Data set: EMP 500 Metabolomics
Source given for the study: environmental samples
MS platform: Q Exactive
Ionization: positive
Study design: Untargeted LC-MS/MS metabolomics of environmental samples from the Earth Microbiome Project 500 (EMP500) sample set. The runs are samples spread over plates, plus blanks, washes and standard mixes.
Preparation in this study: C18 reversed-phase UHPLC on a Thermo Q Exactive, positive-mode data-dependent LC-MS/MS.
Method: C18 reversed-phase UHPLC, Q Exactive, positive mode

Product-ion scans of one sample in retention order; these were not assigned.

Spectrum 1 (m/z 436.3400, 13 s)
peak_list = [(84.9597,28.1),(149.0245,5.7),(158.9282,13.1),(176.9389,13.4),(186.9230,7.5),(204.9342,19.3),(206.9296,4.9),(214.9187,21.0),(216.9522,16.3),(224.9407,7.6),(232.9283,100.0),(234.9627,16.4),(250.9391,46.7),(412.3634,4.2)]

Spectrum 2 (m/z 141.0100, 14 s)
peak_list = [(58.9539,32.3),(82.9452,7.0),(100.0245,26.6),(117.9905,100.0),(136.0011,86.2)]

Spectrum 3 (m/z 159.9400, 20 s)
peak_list = [(58.9538,13.5),(64.0162,14.2),(76.9282,38.5),(84.9598,11.3),(99.9799,7.9),(117.9905,100.0),(118.8805,6.8),(118.9914,29.0),(119.9877,32.2),(128.0193,20.3),(135.9658,4.5),(136.0012,82.1),(137.0021,26.5),(137.9983,28.0)]

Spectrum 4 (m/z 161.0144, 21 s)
peak_list = [(60.9510,8.0),(64.0162,6.7),(84.9598,100.0),(101.9771,7.8),(102.9703,24.8),(118.9915,12.6),(119.9877,87.2),(120.8783,4.3),(120.9807,10.4),(125.9862,4.2),(128.0193,6.2),(137.0022,12.3),(137.9983,73.4),(143.9968,9.5)]

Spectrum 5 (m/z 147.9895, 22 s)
peak_list = [(72.0811,3.9),(74.9311,13.7),(76.9282,2.7),(80.9480,12.3),(84.9598,18.3),(87.9557,2.7),(88.9527,100.0),(102.0220,2.8),(102.9704,4.6),(106.9632,24.8),(107.0012,2.8),(124.9738,10.7),(129.0206,3.8),(130.0167,10.2)]

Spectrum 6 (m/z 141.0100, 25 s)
peak_list = [(58.9538,35.5),(59.9546,2.7),(76.9641,2.5),(80.9480,27.1),(82.9451,25.8),(84.9598,2.1),(99.9799,8.3),(100.0244,12.9),(117.9905,100.0),(118.0349,4.9),(118.9914,9.0),(136.0012,83.9),(137.0021,7.5)]

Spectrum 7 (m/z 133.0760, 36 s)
peak_list = [(74.9312,100.0),(92.9001,5.0),(92.9497,4.8),(104.9079,7.5),(115.9574,4.1),(133.0761,69.6)]

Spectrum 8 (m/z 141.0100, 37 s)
peak_list = [(58.9538,34.5),(76.9641,2.4),(80.9481,27.5),(82.9451,28.3),(84.9598,2.8),(99.9800,8.8),(100.0245,18.1),(113.9638,7.2),(117.9906,100.0),(118.0350,5.6),(118.9914,8.4),(131.9744,3.0),(136.0012,82.5),(137.0021,8.6)]

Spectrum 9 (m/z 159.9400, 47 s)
peak_list = [(55.9349,30.9),(76.9282,56.9),(90.9478,13.4),(113.9638,40.2),(117.9906,100.0),(118.9914,24.5),(119.9877,28.7),(128.9508,30.7),(131.9744,19.1),(135.9455,15.8),(136.0012,85.1),(137.0021,25.5),(137.9984,25.3),(146.9613,19.8)]

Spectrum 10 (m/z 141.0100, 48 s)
peak_list = [(58.9539,36.2),(72.9375,5.6),(80.9481,34.0),(82.9451,34.0),(90.9478,3.8),(99.9799,8.3),(100.0244,18.4),(113.9638,15.9),(117.9905,100.0),(118.0349,6.7),(118.9915,7.8),(131.9745,5.8),(136.0012,83.2),(137.0022,8.4)]

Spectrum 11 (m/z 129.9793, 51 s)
peak_list = [(56.9652,6.3),(60.9581,10.3),(84.9599,13.0),(87.0042,18.8),(88.9527,100.0),(88.9903,8.5),(101.0252,13.7),(102.0220,26.9),(106.0041,11.5),(106.9633,25.1),(107.0009,26.7),(120.0325,10.7),(124.9738,11.6),(125.0115,6.3)]

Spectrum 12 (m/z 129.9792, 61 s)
peak_list = [(60.9581,9.3),(74.9312,8.7),(84.9599,15.2),(87.0042,9.7),(88.9527,100.0),(101.0252,10.7),(102.0220,25.3),(106.0041,9.9),(106.9632,24.8),(107.0009,21.4),(107.0579,11.0),(120.0326,8.2),(124.9738,12.5),(125.0113,6.5)]

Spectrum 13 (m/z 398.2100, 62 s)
peak_list = [(190.0479,5.2),(208.0587,14.9),(267.1552,26.4),(268.1571,3.1),(285.1212,40.7),(285.1657,24.7),(286.1233,5.1),(286.1676,3.2),(303.1316,100.0),(304.1335,12.3)]

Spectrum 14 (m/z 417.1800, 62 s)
peak_list = [(80.9480,11.4),(115.0577,47.6),(208.0588,15.8),(227.0356,12.4),(267.1554,10.2),(285.1212,13.9),(285.1656,10.1),(286.1319,20.3),(303.1317,39.0),(304.0980,52.1),(304.1401,16.0),(305.0996,6.2),(322.1089,100.0),(323.1109,13.6)]

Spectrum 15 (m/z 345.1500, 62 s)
peak_list = [(80.9480,22.5),(190.0480,7.7),(208.0587,23.7),(214.1039,23.4),(232.0698,16.0),(232.1142,16.9),(250.0803,27.7),(267.1552,26.4),(285.1212,36.3),(285.1657,28.2),(286.1228,6.4),(303.1316,100.0),(304.1333,17.1),(305.1285,6.4)]

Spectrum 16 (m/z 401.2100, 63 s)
peak_list = [(80.9480,21.3),(192.0448,5.6),(210.0558,16.8),(267.1552,17.0),(268.1576,9.9),(269.1533,10.2),(285.1655,20.3),(286.1675,10.2),(287.1185,37.8),(287.1637,11.0),(288.1206,16.3),(305.1290,100.0),(306.1310,39.9),(307.1262,9.1)]

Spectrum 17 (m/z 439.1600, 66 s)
peak_list = [(80.9481,86.7),(82.9451,28.3),(115.0578,100.0),(211.0220,14.7),(229.0328,33.6),(286.1319,14.2),(306.0953,41.6),(307.0986,22.7),(324.1062,79.7),(325.0718,53.6),(325.1086,36.5),(326.0719,22.3),(343.0830,64.3),(344.0854,29.9)]

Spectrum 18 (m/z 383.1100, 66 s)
peak_list = [(80.9480,64.5),(82.9451,26.5),(115.0577,99.5),(209.0249,22.5),(227.0357,43.7),(233.0808,30.2),(251.0471,14.9),(251.0901,12.3),(269.0574,21.9),(323.0749,87.5),(324.0764,17.8),(341.0862,100.0),(342.0880,17.9),(360.7896,11.9)]

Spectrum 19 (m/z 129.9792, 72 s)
peak_list = [(60.9581,7.9),(74.9312,8.8),(84.9598,15.6),(87.0042,23.5),(88.9527,100.0),(88.9903,8.2),(101.0252,10.8),(102.0220,26.8),(106.0040,13.0),(106.9632,26.4),(107.0009,23.0),(120.0326,8.9),(124.9739,12.7),(125.0115,6.4)]

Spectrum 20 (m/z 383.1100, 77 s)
peak_list = [(80.9480,38.4),(82.9451,15.2),(115.0577,22.8),(209.0249,18.3),(227.0356,46.7),(233.0808,23.2),(251.0474,10.7),(251.0910,9.8),(269.0569,14.6),(323.0751,78.5),(324.0768,15.6),(341.0862,100.0),(342.0888,18.5),(343.0837,6.0)]

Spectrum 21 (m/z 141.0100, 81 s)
peak_list = [(58.9538,34.6),(72.9374,4.0),(80.9480,26.3),(82.9450,27.2),(84.9598,3.9),(99.9799,9.2),(100.0244,27.2),(113.9637,12.5),(117.9905,100.0),(118.0349,9.4),(118.9914,8.3),(131.9743,5.3),(136.0011,86.0),(137.0020,6.9)]

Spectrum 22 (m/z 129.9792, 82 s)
peak_list = [(60.9582,10.1),(74.9312,8.4),(84.9599,14.9),(87.0042,21.9),(88.9527,100.0),(88.9903,6.8),(101.0253,10.0),(102.0220,24.9),(106.0040,10.8),(106.9632,23.1),(107.0009,21.7),(113.9639,7.2),(120.0326,8.8),(124.9738,9.8)]

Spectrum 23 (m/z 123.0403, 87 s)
peak_list = [(56.9653,22.0),(70.0129,16.1),(79.0181,100.0),(88.0233,49.5),(97.0285,2.1),(100.0244,13.9),(118.0350,4.8)]

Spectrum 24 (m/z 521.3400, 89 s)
peak_list = [(80.9481,79.8),(82.9452,20.4),(102.0913,46.3),(128.1075,3.0),(139.0161,2.1),(184.1695,30.2),(202.1082,2.0),(302.1961,3.1),(308.7613,7.8),(385.2704,8.1),(462.1528,2.1),(485.3590,100.0),(486.3595,15.9)]

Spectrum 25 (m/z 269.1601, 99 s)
peak_list = [(57.0704,3.8),(75.0265,2.3),(79.0215,45.5),(80.9480,10.5),(82.9450,3.4),(84.9599,2.8),(93.0370,30.6),(135.0839,100.0),(136.0874,3.0),(186.8281,2.3),(204.8390,2.4),(210.9620,5.1),(222.8497,5.1),(240.8600,6.5)]

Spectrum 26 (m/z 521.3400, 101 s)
peak_list = [(80.9481,36.9),(82.9451,11.0),(102.0914,87.9),(123.1169,3.3),(128.1074,2.8),(184.1700,6.4),(302.1959,11.0),(308.7618,2.2),(485.3589,100.0),(486.3642,8.7)]

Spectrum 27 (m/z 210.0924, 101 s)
peak_list = [(59.0496,18.6),(74.9312,8.3),(80.9481,25.7),(82.9450,11.9),(84.9599,7.9),(115.9573,3.4),(117.0911,4.4),(133.9686,4.6),(150.0658,4.3),(151.9785,4.6),(168.0767,3.9),(169.0659,100.0),(170.0688,4.1),(192.8453,2.5)]

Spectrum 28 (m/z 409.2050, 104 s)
peak_list = [(67.8894,1.6),(80.9481,67.9),(82.9451,24.3),(232.8784,2.8),(234.8756,2.5),(296.0310,2.0),(344.7757,2.9),(362.7879,3.6),(381.7256,2.4),(391.1943,74.9),(391.2434,3.3),(392.1974,4.0),(409.2050,100.0)]

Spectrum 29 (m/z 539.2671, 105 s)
peak_list = [(65.0166,1.8),(80.9482,38.6),(82.9451,16.4),(91.0738,2.1),(270.9332,2.1),(315.7327,2.3),(451.8026,2.1),(523.9564,2.4),(527.2884,2.2),(539.2676,100.0)]

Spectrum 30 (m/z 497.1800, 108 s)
peak_list = [(87.0264,7.4),(95.0856,7.1),(129.0733,100.0),(130.0770,3.0),(223.0407,16.1),(241.0512,40.9),(242.0529,3.5),(333.1401,2.5),(351.1068,72.2),(352.1087,9.2),(369.1175,84.1),(370.1194,11.0)]
